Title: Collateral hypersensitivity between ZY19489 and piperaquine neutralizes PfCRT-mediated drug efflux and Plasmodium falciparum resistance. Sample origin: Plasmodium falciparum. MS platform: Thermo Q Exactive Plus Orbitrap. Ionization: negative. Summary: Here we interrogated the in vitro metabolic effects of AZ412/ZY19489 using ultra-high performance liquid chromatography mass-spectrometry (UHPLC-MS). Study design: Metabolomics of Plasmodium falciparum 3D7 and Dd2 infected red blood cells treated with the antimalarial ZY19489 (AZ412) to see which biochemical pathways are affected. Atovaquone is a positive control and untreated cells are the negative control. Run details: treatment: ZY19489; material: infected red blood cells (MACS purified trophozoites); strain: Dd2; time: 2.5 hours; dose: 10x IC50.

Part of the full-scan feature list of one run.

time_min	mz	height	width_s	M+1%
18.59	293.140	1.0e5	14	-
18.59	277.133	8.6e4	4	-
18.59	495.418	8.4e4	5	-
18.60	353.282	5.7e5	11	-
18.60	304.177	2.9e5	7	15
18.60	285.182	1.5e5	14	-
18.60	314.162	1.5e5	9	-
18.60	452.314	1.1e5	5	-
18.60	342.266	9.8e4	5	-
18.60	251.166	8.8e4	5	-
18.60	436.319	8.1e4	4	-
18.61	301.177	5.3e5	5	16
18.61	343.171	1.7e5	8	-
18.61	385.182	1.4e5	7	-
18.61	348.219	1.3e5	7	-
18.61	536.371	1.1e5	7	33
18.61	313.178	1.0e5	5	-
18.61	257.140	1.0e5	6	-
18.61	314.271	7.1e4	7	-
18.61	471.381	6.9e4	8	-
18.62	421.308	3.4e5	4	-
18.62	251.177	2.7e5	6	15
18.62	293.188	1.7e5	7	18
18.62	345.196	1.6e5	5	-
18.62	386.178	1.2e5	6	-
18.62	520.376	1.1e5	4	-
18.62	535.318	1.0e5	5	-
18.62	937.243	9.1e4	7	57
18.62	534.322	8.5e4	5	-
18.62	297.960	7.2e4	5	-
18.63	354.266	3.5e5	10	22
18.63	344.167	2.3e5	8	13
18.63	281.140	1.8e5	6	-
18.63	292.155	9.2e4	12	-
18.63	387.178	8.6e4	9	-
18.64	337.250	8.3e4	14	-
18.64	388.174	7.2e4	7	-
18.65	422.311	8.2e4	5	-
18.66	296.223	7.4e4	6	-
18.67	352.177	3.9e5	7	19
18.67	298.167	3.8e5	5	16
18.67	267.208	2.8e5	5	14
18.67	438.287	2.3e5	4	25
18.67	439.318	1.8e5	5	29
18.67	440.302	1.1e5	6	-
18.67	475.355	1.0e5	4	-
18.67	453.334	9.5e4	5	-
18.68	351.266	5.7e5	6	21
18.68	453.298	4.8e5	5	29
18.68	333.154	3.1e5	5	-
18.68	296.151	2.3e5	8	17
18.68	454.330	2.2e5	5	28
18.68	334.185	1.8e5	13	-
18.68	368.318	1.7e5	6	25
18.68	439.355	1.7e5	8	23
18.68	372.251	1.7e5	5	17
18.68	276.160	1.5e5	11	-
18.68	332.158	1.4e5	5	-
18.68	281.224	1.4e5	14	-
18.68	312.230	1.3e5	6	-
18.68	324.146	1.1e5	9	-
18.68	454.282	9.6e4	5	-
18.68	333.189	8.8e4	12	-
18.68	475.280	7.8e4	4	-
18.69	335.170	4.3e5	5	-
18.69	256.192	2.3e5	6	14
18.69	334.174	2.0e5	6	-
18.69	326.215	1.6e5	6	23
18.69	523.340	1.5e5	12	30
18.69	471.308	1.3e5	4	-
18.69	456.298	1.0e5	5	-
18.69	333.219	1.0e5	6	-
18.69	610.408	9.5e4	5	-
18.70	266.140	6.2e5	6	17
18.70	528.355	4.6e5	4	30
18.70	595.398	1.6e5	6	32
18.70	527.371	1.4e5	6	-
18.70	526.339	1.3e5	5	-
18.70	491.350	1.1e5	5	-
18.70	508.376	9.8e4	6	-
18.70	541.350	7.2e4	8	-
18.71	542.382	5.4e5	4	29
18.71	525.355	3.6e5	6	25
18.71	470.324	3.2e5	6	25
18.71	473.324	2.1e5	5	31
18.71	540.366	1.1e5	8	-
18.71	537.308	1.1e5	4	-
18.71	487.351	9.9e4	4	-
18.71	518.313	9.8e4	5	-
18.71	472.340	9.3e4	5	-
18.71	369.226	8.9e4	6	-
18.71	347.235	6.6e4	11	-
18.72	334.180	5.7e5	7	16
18.72	349.196	4.8e5	6	-
18.72	606.366	3.6e5	4	33
18.72	361.199	2.8e5	6	14
18.72	432.220	1.6e5	6	-
18.72	551.334	1.4e5	5	-
18.72	279.149	1.4e5	6	-
18.72	495.381	1.2e5	6	-
